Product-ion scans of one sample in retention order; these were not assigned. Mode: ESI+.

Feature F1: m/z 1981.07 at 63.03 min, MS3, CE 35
```
Mz:1804.838; int:0.06
Mz:1814.821; int:0.12
Mz:1818.756; int:0.04
Mz:1874.968; int:0.19
Mz:1883.394; int:0.07
Mz:1890.063; int:0.09
Mz:1891.114; int:0.05
Mz:1896.903; int:0.07
Mz:1902.743; int:0.22
Mz:1904.613; int:0.07
Mz:1907.548; int:0.07
Mz:1908.283; int:0.35
Mz:1909.250; int:0.31
Mz:1912.398; int:0.14
Mz:1913.759; int:0.30
Mz:1919.735; int:0.17
Mz:1921.498; int:0.26
Mz:1925.708; int:0.07
Mz:1932.132; int:0.11
Mz:1937.642; int:0.07
Mz:1940.340; int:0.06
Mz:1948.825; int:0.06
Mz:1956.231; int:0.27
Mz:1957.534; int:0.09
Mz:1958.134; int:0.32
Mz:1959.206; int:0.05
Mz:1961.905; int:0.33
Mz:1962.715; int:0.12
Mz:1963.889; int:0.22
Mz:1966.288; int:0.14
Mz:1967.148; int:0.28
Mz:1969.915; int:0.62
Mz:1971.238; int:0.90
Mz:1972.327; int:0.05
Mz:1974.970; int:1.00
Mz:1977.009; int:0.05
```

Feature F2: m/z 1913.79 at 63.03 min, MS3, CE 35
```
Mz:1751.769; int:0.02
Mz:1762.940; int:0.01
Mz:1765.186; int:0.01
Mz:1796.627; int:0.03
Mz:1803.202; int:0.01
Mz:1811.500; int:0.07
Mz:1829.653; int:0.12
Mz:1834.711; int:0.04
Mz:1849.700; int:0.01
Mz:1856.012; int:0.08
Mz:1873.978; int:0.02
Mz:1885.727; int:0.04
Mz:1887.294; int:0.02
Mz:1892.641; int:0.09
Mz:1897.737; int:0.01
Mz:1899.079; int:0.03
Mz:1899.919; int:0.02
Mz:1900.796; int:1.00
Mz:1902.339; int:0.04
Mz:1903.058; int:0.10
Mz:1906.220; int:0.02
Mz:1907.147; int:0.07
Mz:1910.050; int:0.01
Mz:1913.776; int:0.04
```

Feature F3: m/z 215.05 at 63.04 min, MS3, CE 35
```
Mz:51.534; int:0.03
Mz:94.832; int:0.09
Mz:107.175; int:0.16
Mz:116.869; int:0.05
Mz:130.921; int:0.08
Mz:146.971; int:0.19
Mz:169.102; int:0.47
Mz:172.911; int:0.27
Mz:185.257; int:0.03
Mz:187.034; int:0.93
Mz:197.126; int:1.00
Mz:200.015; int:0.14
```

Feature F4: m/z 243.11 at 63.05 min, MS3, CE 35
```
Mz:145.027; int:0.04
Mz:149.135; int:0.13
Mz:158.850; int:0.17
Mz:159.948; int:0.03
Mz:164.890; int:0.23
Mz:170.114; int:0.07
Mz:172.874; int:0.03
Mz:183.107; int:0.03
Mz:187.342; int:0.04
Mz:196.934; int:0.06
Mz:200.919; int:0.10
Mz:215.009; int:1.00
Mz:215.920; int:0.05
Mz:225.136; int:0.04
```

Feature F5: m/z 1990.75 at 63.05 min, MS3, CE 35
```
Mz:1837.423; int:0.10
Mz:1860.113; int:0.01
Mz:1866.189; int:0.02
Mz:1873.031; int:0.01
Mz:1874.443; int:0.01
Mz:1894.602; int:0.02
Mz:1897.752; int:0.09
Mz:1902.688; int:0.05
Mz:1912.875; int:0.02
Mz:1914.923; int:0.01
Mz:1926.659; int:0.05
Mz:1929.248; int:0.02
Mz:1932.179; int:0.01
Mz:1936.362; int:0.01
Mz:1943.291; int:0.02
Mz:1952.263; int:0.02
Mz:1955.798; int:0.09
Mz:1957.633; int:0.02
Mz:1961.533; int:0.02
Mz:1962.802; int:0.04
Mz:1965.092; int:0.07
Mz:1966.787; int:0.01
Mz:1967.974; int:0.03
Mz:1973.607; int:0.03
Mz:1974.721; int:1.00
Mz:1978.366; int:0.02
Mz:1980.135; int:0.01
Mz:1983.314; int:0.08
Mz:1987.218; int:0.06
```

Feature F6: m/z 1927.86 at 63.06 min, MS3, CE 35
```
Mz:1069.911; int:0.04
Mz:1734.432; int:0.10
Mz:1742.630; int:0.06
Mz:1767.171; int:0.03
Mz:1779.094; int:0.05
Mz:1781.896; int:0.06
Mz:1787.612; int:0.09
Mz:1811.139; int:0.09
Mz:1835.161; int:0.03
Mz:1838.060; int:0.10
Mz:1844.907; int:0.18
Mz:1853.851; int:0.15
Mz:1860.704; int:0.07
Mz:1861.393; int:0.04
Mz:1866.332; int:0.14
Mz:1868.443; int:0.04
Mz:1872.179; int:0.06
Mz:1875.611; int:0.06
Mz:1879.587; int:0.04
Mz:1884.667; int:0.05
Mz:1885.715; int:0.14
Mz:1892.189; int:0.04
Mz:1894.115; int:1.00
Mz:1899.984; int:0.04
Mz:1901.800; int:0.24
Mz:1904.135; int:0.18
Mz:1904.934; int:0.91
Mz:1908.862; int:0.28
Mz:1910.000; int:0.05
Mz:1910.834; int:0.06
Mz:1912.464; int:0.11
Mz:1917.900; int:0.10
Mz:1919.887; int:0.05
Mz:1920.820; int:0.16
Mz:1921.807; int:0.09
Mz:1923.060; int:0.04
```

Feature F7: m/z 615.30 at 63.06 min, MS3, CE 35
```
Mz:185.033; int:0.07
Mz:229.246; int:0.32
Mz:255.403; int:0.04
Mz:261.507; int:0.11
Mz:263.105; int:0.16
Mz:265.135; int:0.05
Mz:273.463; int:0.30
Mz:275.188; int:0.08
Mz:281.265; int:0.09
Mz:283.837; int:0.08
Mz:289.756; int:0.06
Mz:299.348; int:0.04
Mz:307.316; int:0.28
Mz:350.860; int:0.06
Mz:363.114; int:0.08
Mz:385.555; int:0.11
Mz:397.138; int:0.10
Mz:403.741; int:0.24
Mz:421.353; int:0.13
Mz:431.687; int:0.20
Mz:437.414; int:0.05
Mz:439.493; int:0.36
Mz:457.250; int:0.10
Mz:579.530; int:0.18
Mz:589.657; int:0.08
Mz:597.591; int:1.00
```

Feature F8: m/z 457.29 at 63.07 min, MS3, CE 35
```
Mz:163.138; int:0.06
Mz:171.269; int:0.04
Mz:172.987; int:0.06
Mz:179.183; int:0.01
Mz:203.198; int:0.04
Mz:205.019; int:0.09
Mz:233.327; int:0.05
Mz:239.528; int:0.06
Mz:241.427; int:0.09
Mz:257.311; int:0.05
Mz:261.203; int:0.05
Mz:262.812; int:0.06
Mz:267.457; int:0.06
Mz:271.035; int:0.01
Mz:271.646; int:0.04
Mz:287.308; int:0.08
Mz:291.186; int:0.01
Mz:297.224; int:0.03
Mz:299.635; int:0.05
Mz:341.674; int:0.03
Mz:403.682; int:0.09
Mz:411.401; int:0.08
Mz:421.527; int:0.25
Mz:439.480; int:1.00
```

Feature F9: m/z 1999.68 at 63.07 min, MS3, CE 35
```
Mz:1721.456; int:0.04
Mz:1775.103; int:0.05
Mz:1866.558; int:0.06
Mz:1879.059; int:0.03
Mz:1886.338; int:0.05
Mz:1891.466; int:0.31
Mz:1892.602; int:0.04
Mz:1906.331; int:0.03
Mz:1907.793; int:0.17
Mz:1910.215; int:0.21
Mz:1911.361; int:0.09
Mz:1912.338; int:0.16
Mz:1921.385; int:0.05
Mz:1923.706; int:0.04
Mz:1932.051; int:0.07
Mz:1933.744; int:0.04
Mz:1935.471; int:0.60
Mz:1941.666; int:0.12
Mz:1943.299; int:0.07
Mz:1944.291; int:0.09
Mz:1946.091; int:0.25
Mz:1948.068; int:0.09
Mz:1952.336; int:0.04
Mz:1956.458; int:0.42
Mz:1958.795; int:0.10
Mz:1970.290; int:0.17
Mz:1971.050; int:0.65
Mz:1976.700; int:0.33
Mz:1979.127; int:0.15
Mz:1980.909; int:1.00
Mz:1982.254; int:0.08
Mz:1983.008; int:0.20
Mz:1985.420; int:0.09
Mz:1991.821; int:0.11
Mz:1995.365; int:0.12
Mz:1997.087; int:0.23
```

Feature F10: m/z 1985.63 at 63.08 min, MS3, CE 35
```
Mz:1810.685; int:0.12
Mz:1811.400; int:0.09
Mz:1821.236; int:0.45
Mz:1830.723; int:0.57
Mz:1849.048; int:0.83
Mz:1858.575; int:0.38
Mz:1868.307; int:0.27
Mz:1877.581; int:0.13
Mz:1883.552; int:0.12
Mz:1887.603; int:1.00
Mz:1906.294; int:0.10
Mz:1910.060; int:0.33
Mz:1916.697; int:0.12
Mz:1922.704; int:0.46
Mz:1924.510; int:0.15
Mz:1928.034; int:0.12
Mz:1932.678; int:0.10
Mz:1937.083; int:0.15
Mz:1938.156; int:0.09
Mz:1939.100; int:0.77
Mz:1944.091; int:0.10
Mz:1944.843; int:0.11
Mz:1950.223; int:0.19
Mz:1952.876; int:0.11
Mz:1956.644; int:0.67
Mz:1961.725; int:0.29
Mz:1962.841; int:0.39
Mz:1964.940; int:0.10
Mz:1965.999; int:0.33
Mz:1969.503; int:0.72
Mz:1972.253; int:0.21
Mz:1973.600; int:0.15
Mz:1976.767; int:0.25
Mz:1979.969; int:0.37
Mz:1982.177; int:0.09
Mz:1983.099; int:0.13
```

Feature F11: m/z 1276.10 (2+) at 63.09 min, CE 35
```
Mz:1770.287; int:0.28
Mz:1837.197; int:0.03
Mz:1849.294; int:0.05
Mz:1859.974; int:0.04
Mz:1864.454; int:0.05
Mz:1872.700; int:0.05
Mz:1882.979; int:0.14
Mz:1884.126; int:0.04
Mz:1888.800; int:0.04
Mz:1893.564; int:0.13
Mz:1908.433; int:0.10
Mz:1909.507; int:0.17
Mz:1916.888; int:0.18
Mz:1919.849; int:0.09
Mz:1921.354; int:0.07
Mz:1924.070; int:0.21
Mz:1931.653; int:0.04
Mz:1939.786; int:0.03
Mz:1942.465; int:0.09
Mz:1944.979; int:0.07
Mz:1952.179; int:0.52
Mz:1953.774; int:0.06
Mz:1970.015; int:0.08
Mz:1971.735; int:0.16
Mz:1973.650; int:0.13
Mz:1974.718; int:0.08
Mz:1975.651; int:0.05
Mz:1976.722; int:0.04
Mz:1983.899; int:0.03
Mz:1987.574; int:1.00
Mz:1990.569; int:0.08
Mz:1991.449; int:0.25
Mz:1992.817; int:0.19
Mz:1993.782; int:0.16
Mz:1994.392; int:0.11
Mz:1996.020; int:0.12
```

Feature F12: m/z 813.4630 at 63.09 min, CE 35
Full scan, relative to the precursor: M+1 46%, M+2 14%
```
Mz:236.910; int:0.02
Mz:251.206; int:0.02
Mz:263.220; int:0.01
Mz:277.234; int:0.02
Mz:284.746; int:0.02
Mz:329.394; int:0.02
Mz:330.895; int:0.01
Mz:356.724; int:0.02
Mz:378.959; int:0.01
Mz:403.339; int:0.06
Mz:409.327; int:0.02
Mz:421.416; int:0.21
Mz:439.387; int:0.41
Mz:457.433; int:0.66
Mz:469.455; int:0.01
Mz:479.089; int:0.02
Mz:487.434; int:0.07
Mz:533.354; int:0.02
Mz:551.833; int:0.02
Mz:561.465; int:0.02
Mz:569.972; int:0.02
Mz:579.529; int:0.06
Mz:580.143; int:0.02
Mz:596.861; int:0.04
Mz:597.506; int:0.30
Mz:615.353; int:1.00
Mz:619.203; int:0.01
Mz:633.064; int:0.15
Mz:650.243; int:0.02
Mz:651.140; int:0.08
Mz:677.732; int:0.01
Mz:681.654; int:0.02
Mz:690.602; int:0.02
Mz:759.312; int:0.03
Mz:795.744; int:0.02
```

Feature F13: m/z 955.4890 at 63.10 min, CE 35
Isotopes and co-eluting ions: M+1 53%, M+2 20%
```
Mz:302.675; int:0.10
Mz:314.971; int:0.07
Mz:325.372; int:0.13
Mz:329.268; int:0.34
Mz:395.340; int:0.57
Mz:435.106; int:0.34
Mz:453.536; int:0.11
Mz:561.406; int:0.43
Mz:611.286; int:0.19
Mz:690.043; int:0.12
Mz:690.815; int:0.46
Mz:710.487; int:0.12
Mz:727.096; int:0.27
Mz:737.269; int:0.29
Mz:809.219; int:0.68
Mz:823.339; int:0.48
Mz:865.814; int:1.00
Mz:869.139; int:0.12
Mz:912.061; int:0.74
Mz:950.417; int:0.06
```

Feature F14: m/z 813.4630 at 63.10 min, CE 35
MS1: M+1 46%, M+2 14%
```
Mz:263.062; int:0.01
Mz:300.172; int:0.04
Mz:315.308; int:0.05
Mz:320.869; int:0.02
Mz:338.835; int:0.06
Mz:342.895; int:0.01
Mz:345.171; int:0.01
Mz:365.388; int:0.04
Mz:381.342; int:0.03
Mz:399.324; int:0.03
Mz:421.260; int:0.23
Mz:422.378; int:0.02
Mz:439.268; int:0.44
Mz:440.411; int:0.33
Mz:441.340; int:0.07
Mz:457.372; int:0.69
Mz:458.346; int:0.16
Mz:474.691; int:0.02
Mz:476.065; int:0.01
Mz:533.715; int:0.01
Mz:579.272; int:0.07
Mz:580.261; int:0.06
Mz:597.424; int:0.39
Mz:598.410; int:0.04
Mz:615.315; int:1.00
Mz:616.321; int:0.45
Mz:633.414; int:0.18
Mz:634.335; int:0.04
Mz:650.978; int:0.03
Mz:652.113; int:0.05
Mz:683.600; int:0.01
Mz:749.290; int:0.01
Mz:763.371; int:0.02
Mz:768.756; int:0.03
Mz:797.655; int:0.03
Mz:803.088; int:0.06
```

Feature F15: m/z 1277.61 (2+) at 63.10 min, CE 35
```
Mz:1809.075; int:0.08
Mz:1866.089; int:0.72
Mz:1878.205; int:0.22
Mz:1881.827; int:0.11
Mz:1897.323; int:0.08
Mz:1898.348; int:0.21
Mz:1900.784; int:0.13
Mz:1903.437; int:0.23
Mz:1918.695; int:0.06
Mz:1922.597; int:0.16
Mz:1928.347; int:0.15
Mz:1929.404; int:0.18
Mz:1938.238; int:0.07
Mz:1939.937; int:0.12
Mz:1941.210; int:0.24
Mz:1948.493; int:0.19
Mz:1949.735; int:0.06
Mz:1951.901; int:0.11
Mz:1954.651; int:0.07
Mz:1955.947; int:0.35
Mz:1957.553; int:0.15
Mz:1965.489; int:0.20
Mz:1967.439; int:0.41
Mz:1974.549; int:0.10
Mz:1976.167; int:0.16
Mz:1976.777; int:0.08
Mz:1977.490; int:0.11
Mz:1978.219; int:0.19
Mz:1980.995; int:0.28
Mz:1985.299; int:0.10
Mz:1989.944; int:0.06
Mz:1992.114; int:0.49
Mz:1994.015; int:0.25
Mz:1995.329; int:0.18
Mz:1997.253; int:1.00
Mz:1999.717; int:0.26
```

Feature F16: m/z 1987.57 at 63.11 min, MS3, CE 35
```
Mz:1622.895; int:0.06
Mz:1829.447; int:0.04
Mz:1840.826; int:0.03
Mz:1848.987; int:0.17
Mz:1866.804; int:0.03
Mz:1867.999; int:0.03
Mz:1876.296; int:0.02
Mz:1899.596; int:0.01
Mz:1903.245; int:0.02
Mz:1904.949; int:0.02
Mz:1907.090; int:0.08
Mz:1913.585; int:0.02
Mz:1921.644; int:0.02
Mz:1922.975; int:0.02
Mz:1929.788; int:1.00
Mz:1933.581; int:0.12
Mz:1934.387; int:0.02
Mz:1936.853; int:0.05
Mz:1938.640; int:0.02
Mz:1941.323; int:0.05
Mz:1946.219; int:0.09
Mz:1947.862; int:0.03
Mz:1952.313; int:0.07
Mz:1953.580; int:0.02
Mz:1954.348; int:0.02
Mz:1957.414; int:0.12
Mz:1960.798; int:0.07
Mz:1962.647; int:0.02
Mz:1967.584; int:0.02
Mz:1969.126; int:0.23
Mz:1973.619; int:0.03
Mz:1976.668; int:0.03
Mz:1978.484; int:0.04
Mz:1979.222; int:0.02
Mz:1980.092; int:0.13
Mz:1986.018; int:0.03
```

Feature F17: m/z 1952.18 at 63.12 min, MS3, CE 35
```
Mz:1744.542; int:0.01
Mz:1755.687; int:0.02
Mz:1756.478; int:0.02
Mz:1790.831; int:0.05
Mz:1812.152; int:0.02
Mz:1825.972; int:0.04
Mz:1840.824; int:0.01
Mz:1842.866; int:1.00
Mz:1844.005; int:0.02
Mz:1855.515; int:0.01
Mz:1859.573; int:0.02
Mz:1862.577; int:0.05
Mz:1872.673; int:0.11
Mz:1875.309; int:0.04
Mz:1879.085; int:0.02
Mz:1884.106; int:0.03
Mz:1884.976; int:0.04
Mz:1889.981; int:0.01
Mz:1897.174; int:0.04
Mz:1903.526; int:0.04
Mz:1910.543; int:0.06
Mz:1911.898; int:0.01
Mz:1915.021; int:0.03
Mz:1916.437; int:0.04
Mz:1919.885; int:0.01
Mz:1924.304; int:0.06
Mz:1926.177; int:0.02
Mz:1930.872; int:0.01
Mz:1936.520; int:0.01
Mz:1938.808; int:0.02
Mz:1939.598; int:0.21
Mz:1941.298; int:0.03
Mz:1944.401; int:0.03
Mz:1945.280; int:0.78
Mz:1948.148; int:0.01
```

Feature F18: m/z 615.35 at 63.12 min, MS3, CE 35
```
Mz:171.179; int:0.08
Mz:187.281; int:0.03
Mz:227.329; int:0.06
Mz:233.267; int:0.15
Mz:247.259; int:0.03
Mz:263.049; int:0.11
Mz:267.037; int:0.05
Mz:269.383; int:0.03
Mz:273.409; int:0.05
Mz:281.666; int:0.08
Mz:283.195; int:0.11
Mz:289.366; int:0.09
Mz:291.610; int:0.04
Mz:293.619; int:0.07
Mz:299.386; int:0.03
Mz:313.511; int:0.03
Mz:333.372; int:0.03
Mz:350.806; int:0.15
Mz:351.471; int:0.07
Mz:364.903; int:0.06
Mz:399.034; int:0.08
Mz:403.437; int:0.04
Mz:409.439; int:0.04
Mz:419.358; int:0.07
Mz:421.584; int:0.17
Mz:439.459; int:0.34
Mz:457.473; int:0.18
Mz:473.306; int:0.03
Mz:485.555; int:0.05
Mz:487.454; int:0.25
Mz:539.344; int:0.12
Mz:561.641; int:0.05
Mz:569.346; int:0.06
Mz:579.369; int:0.56
Mz:587.052; int:0.03
Mz:597.406; int:1.00
```

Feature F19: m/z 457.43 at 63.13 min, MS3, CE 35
```
Mz:189.212; int:0.06
Mz:191.351; int:0.03
Mz:195.215; int:0.10
Mz:225.423; int:0.07
Mz:235.201; int:0.02
Mz:237.019; int:0.08
Mz:245.454; int:0.09
Mz:261.211; int:0.02
Mz:263.294; int:0.08
Mz:271.294; int:0.02
Mz:285.422; int:0.02
Mz:297.512; int:0.05
Mz:299.251; int:0.12
Mz:303.013; int:0.04
Mz:326.916; int:0.03
Mz:343.399; int:0.01
Mz:369.097; int:0.03
Mz:381.522; int:0.05
Mz:395.384; int:0.03
Mz:399.088; int:0.05
Mz:403.634; int:0.07
Mz:409.258; int:0.05
Mz:411.392; int:0.10
Mz:421.340; int:0.55
Mz:421.987; int:0.06
Mz:429.653; int:0.01
Mz:439.384; int:1.00
```

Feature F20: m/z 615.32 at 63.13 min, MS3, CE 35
```
Mz:174.969; int:0.07
Mz:234.949; int:0.10
Mz:249.160; int:0.09
Mz:255.570; int:0.07
Mz:257.311; int:0.04
Mz:269.508; int:0.07
Mz:279.302; int:0.06
Mz:303.243; int:0.07
Mz:327.503; int:0.11
Mz:331.216; int:0.05
Mz:335.412; int:0.10
Mz:339.351; int:0.07
Mz:351.091; int:0.16
Mz:361.001; int:0.03
Mz:377.320; int:0.17
Mz:381.300; int:0.07
Mz:393.506; int:0.09
Mz:403.382; int:0.04
Mz:421.423; int:0.65
Mz:439.465; int:0.54
Mz:445.023; int:0.07
Mz:463.299; int:0.07
Mz:499.196; int:0.08
Mz:541.641; int:0.12
Mz:547.459; int:0.04
Mz:549.713; int:0.17
Mz:567.163; int:0.24
Mz:569.296; int:0.09
Mz:579.437; int:0.25
Mz:591.568; int:0.11
Mz:597.449; int:1.00
```

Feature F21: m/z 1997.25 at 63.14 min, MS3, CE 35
```
Mz:1721.954; int:0.03
Mz:1795.990; int:0.08
Mz:1805.279; int:0.03
Mz:1855.467; int:0.10
Mz:1872.562; int:0.05
Mz:1890.053; int:0.09
Mz:1895.204; int:0.05
Mz:1904.655; int:0.27
Mz:1908.138; int:0.41
Mz:1914.410; int:0.17
Mz:1916.499; int:0.03
Mz:1923.648; int:1.00
Mz:1926.634; int:0.14
Mz:1931.841; int:0.03
Mz:1935.227; int:0.09
Mz:1936.536; int:0.03
Mz:1947.793; int:0.33
Mz:1949.256; int:0.10
Mz:1952.809; int:0.05
Mz:1953.764; int:0.12
Mz:1956.572; int:0.03
Mz:1958.209; int:0.25
Mz:1960.994; int:0.03
Mz:1962.448; int:0.08
Mz:1964.653; int:0.07
Mz:1970.616; int:0.11
Mz:1973.751; int:0.15
Mz:1974.853; int:0.05
Mz:1976.266; int:0.16
Mz:1977.365; int:0.17
Mz:1980.442; int:0.12
Mz:1981.810; int:0.15
Mz:1983.887; int:0.06
Mz:1987.774; int:0.65
Mz:1990.159; int:0.06
Mz:1994.029; int:0.31
```

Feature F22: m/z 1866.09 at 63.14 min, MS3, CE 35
```
Mz:1443.847; int:0.04
Mz:1528.884; int:0.11
Mz:1655.207; int:0.06
Mz:1660.426; int:0.07
Mz:1661.779; int:0.03
Mz:1697.942; int:0.03
Mz:1716.201; int:0.07
Mz:1744.313; int:0.11
Mz:1765.464; int:0.04
Mz:1773.938; int:0.06
Mz:1788.426; int:0.20
Mz:1791.753; int:1.00
Mz:1793.349; int:0.12
Mz:1797.746; int:0.04
Mz:1804.005; int:0.04
Mz:1807.172; int:0.06
Mz:1812.210; int:0.14
Mz:1818.751; int:0.06
Mz:1820.116; int:0.06
Mz:1823.030; int:0.11
Mz:1823.706; int:0.05
Mz:1829.281; int:0.03
Mz:1830.653; int:0.68
Mz:1831.299; int:0.17
Mz:1835.027; int:0.17
Mz:1837.275; int:0.08
Mz:1839.237; int:0.03
Mz:1843.173; int:0.06
Mz:1847.109; int:0.18
Mz:1848.224; int:0.03
Mz:1851.806; int:0.08
Mz:1855.599; int:0.03
Mz:1859.090; int:0.14
Mz:1860.525; int:0.53
Mz:1861.381; int:0.68
Mz:1864.571; int:0.08
```

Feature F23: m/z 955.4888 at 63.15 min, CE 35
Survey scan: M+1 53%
```
Mz:300.188; int:0.19
Mz:432.666; int:0.41
Mz:440.519; int:0.48
Mz:471.226; int:0.16
Mz:676.228; int:0.50
Mz:742.772; int:0.28
Mz:775.928; int:1.00
Mz:796.865; int:0.26
Mz:840.324; int:0.32
Mz:849.742; int:0.19
Mz:865.406; int:0.17
Mz:866.391; int:0.43
Mz:869.358; int:0.29
Mz:897.280; int:0.30
Mz:903.108; int:0.66
Mz:936.879; int:0.25
```

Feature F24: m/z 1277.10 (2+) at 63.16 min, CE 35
```
Mz:421.412; int:0.02
Mz:1213.565; int:0.01
Mz:1801.559; int:0.02
Mz:1843.500; int:0.04
Mz:1864.515; int:0.13
Mz:1876.848; int:0.03
Mz:1881.962; int:0.01
Mz:1899.967; int:0.03
Mz:1905.149; int:0.08
Mz:1910.806; int:0.02
Mz:1919.699; int:0.03
Mz:1929.002; int:0.02
Mz:1936.220; int:0.04
Mz:1939.753; int:0.06
Mz:1946.147; int:0.02
Mz:1947.032; int:0.09
Mz:1954.784; int:0.14
Mz:1957.157; int:0.04
Mz:1958.729; int:0.08
Mz:1960.457; int:0.02
Mz:1965.674; int:0.11
Mz:1967.242; int:0.02
Mz:1971.340; int:0.15
Mz:1974.263; int:0.01
Mz:1975.358; int:0.10
Mz:1978.527; int:0.10
Mz:1982.873; int:0.04
Mz:1987.189; int:0.04
Mz:1988.722; int:0.04
Mz:1989.387; int:0.05
Mz:1990.546; int:0.17
Mz:1991.432; int:0.26
Mz:1992.565; int:0.07
Mz:1993.806; int:0.04
Mz:1997.229; int:1.00
Mz:1998.993; int:0.15
```

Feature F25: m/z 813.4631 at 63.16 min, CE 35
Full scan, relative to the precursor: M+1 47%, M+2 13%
```
Mz:247.275; int:0.01
Mz:263.211; int:0.02
Mz:275.136; int:0.01
Mz:286.754; int:0.01
Mz:291.202; int:0.02
Mz:303.112; int:0.02
Mz:313.132; int:0.02
Mz:339.065; int:0.02
Mz:351.201; int:0.04
Mz:353.272; int:0.01
Mz:381.262; int:0.05
Mz:393.241; int:0.02
Mz:399.342; int:0.03
Mz:400.319; int:0.02
Mz:409.320; int:0.03
Mz:419.372; int:0.02
Mz:420.437; int:0.02
Mz:421.345; int:0.32
Mz:422.335; int:0.06
Mz:433.208; int:0.01
Mz:439.262; int:0.58
Mz:440.353; int:0.22
Mz:457.290; int:0.86
Mz:458.266; int:0.18
Mz:474.833; int:0.02
Mz:487.354; int:0.02
Mz:569.238; int:0.06
Mz:579.446; int:0.13
Mz:597.405; int:0.21
Mz:598.357; int:0.11
Mz:615.283; int:1.00
Mz:616.361; int:0.42
Mz:632.608; int:0.06
Mz:633.239; int:0.20
Mz:634.155; int:0.08
Mz:651.121; int:0.02
```

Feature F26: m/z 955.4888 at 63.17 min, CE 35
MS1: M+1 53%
```
Mz:269.097; int:0.52
Mz:341.099; int:0.61
Mz:358.152; int:0.53
Mz:447.386; int:0.36
Mz:471.336; int:0.66
Mz:526.345; int:0.87
Mz:584.624; int:0.55
Mz:617.812; int:0.70
Mz:678.124; int:0.25
Mz:695.247; int:0.21
Mz:704.906; int:0.33
Mz:724.407; int:0.24
Mz:780.010; int:0.88
Mz:810.177; int:0.46
Mz:817.424; int:0.22
Mz:825.458; int:1.00
Mz:842.394; int:0.39
Mz:899.731; int:0.75
Mz:918.197; int:0.76
```

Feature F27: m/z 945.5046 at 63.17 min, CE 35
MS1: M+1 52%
```
Mz:473.115; int:0.79
Mz:528.505; int:0.63
Mz:600.917; int:0.42
Mz:615.715; int:0.14
Mz:733.706; int:0.74
Mz:757.320; int:0.90
Mz:759.203; int:0.33
Mz:785.753; int:0.53
Mz:791.368; int:0.19
Mz:812.481; int:0.30
Mz:902.837; int:0.92
Mz:928.720; int:1.00
```

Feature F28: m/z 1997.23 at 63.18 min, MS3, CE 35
```
Mz:1854.695; int:0.22
Mz:1882.460; int:0.19
Mz:1883.990; int:0.38
Mz:1891.436; int:1.00
Mz:1897.459; int:0.19
Mz:1902.867; int:0.75
Mz:1907.323; int:0.20
Mz:1914.862; int:0.33
Mz:1917.090; int:0.61
Mz:1921.120; int:0.18
Mz:1923.173; int:0.31
Mz:1924.374; int:0.39
Mz:1925.649; int:0.71
Mz:1927.457; int:0.19
Mz:1931.178; int:0.17
Mz:1932.113; int:0.18
Mz:1938.795; int:0.72
Mz:1945.659; int:0.44
Mz:1947.505; int:0.13
Mz:1948.573; int:0.12
Mz:1954.778; int:0.15
Mz:1965.686; int:0.12
Mz:1968.382; int:0.85
Mz:1970.724; int:0.90
Mz:1973.544; int:0.23
Mz:1974.544; int:0.18
Mz:1975.686; int:0.13
Mz:1979.998; int:0.13
Mz:1980.750; int:0.21
Mz:1982.432; int:0.26
Mz:1986.043; int:0.14
Mz:1987.457; int:0.85
Mz:1990.321; int:0.19
Mz:1991.200; int:0.34
Mz:1992.482; int:0.86
Mz:1995.423; int:0.44
```

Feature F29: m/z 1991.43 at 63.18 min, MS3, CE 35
```
Mz:1775.407; int:0.23
Mz:1826.098; int:0.10
Mz:1831.338; int:0.11
Mz:1869.727; int:0.11
Mz:1878.304; int:0.23
Mz:1883.136; int:0.20
Mz:1885.071; int:0.13
Mz:1886.647; int:0.27
Mz:1904.121; int:0.15
Mz:1906.077; int:0.27
Mz:1911.103; int:0.25
Mz:1913.390; int:0.14
Mz:1920.146; int:1.00
Mz:1922.320; int:0.17
Mz:1928.079; int:0.11
Mz:1928.933; int:0.10
Mz:1932.343; int:0.17
Mz:1934.305; int:0.17
Mz:1938.984; int:0.13
Mz:1940.322; int:0.13
Mz:1945.376; int:0.12
Mz:1945.981; int:0.11
Mz:1946.656; int:0.19
Mz:1947.591; int:0.69
Mz:1948.745; int:0.28
Mz:1950.650; int:0.16
Mz:1956.401; int:0.12
Mz:1961.758; int:0.80
Mz:1963.192; int:0.15
Mz:1964.512; int:0.50
Mz:1970.233; int:0.50
Mz:1972.407; int:0.49
Mz:1978.573; int:0.39
Mz:1981.235; int:0.13
Mz:1985.499; int:0.23
Mz:1986.361; int:0.34
```

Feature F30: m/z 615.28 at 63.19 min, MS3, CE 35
```
Mz:217.368; int:0.22
Mz:255.368; int:0.11
Mz:260.979; int:0.06
Mz:275.217; int:0.09
Mz:281.345; int:0.11
Mz:285.304; int:0.06
Mz:297.560; int:0.04
Mz:299.450; int:0.21
Mz:323.367; int:0.07
Mz:335.407; int:0.13
Mz:351.386; int:0.22
Mz:419.489; int:0.04
Mz:421.329; int:0.31
Mz:439.275; int:0.16
Mz:449.425; int:0.16
Mz:483.463; int:0.21
Mz:540.435; int:0.05
Mz:548.671; int:0.10
Mz:561.483; int:0.14
Mz:567.714; int:0.06
Mz:579.326; int:0.61
Mz:597.411; int:1.00
Mz:606.073; int:0.08
```

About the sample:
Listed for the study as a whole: food metagenome, blank sample
Instrument: LTQ-FT (Thermo Fisher Scientific)
Sample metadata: food: Natto; organism: food metagenome
Data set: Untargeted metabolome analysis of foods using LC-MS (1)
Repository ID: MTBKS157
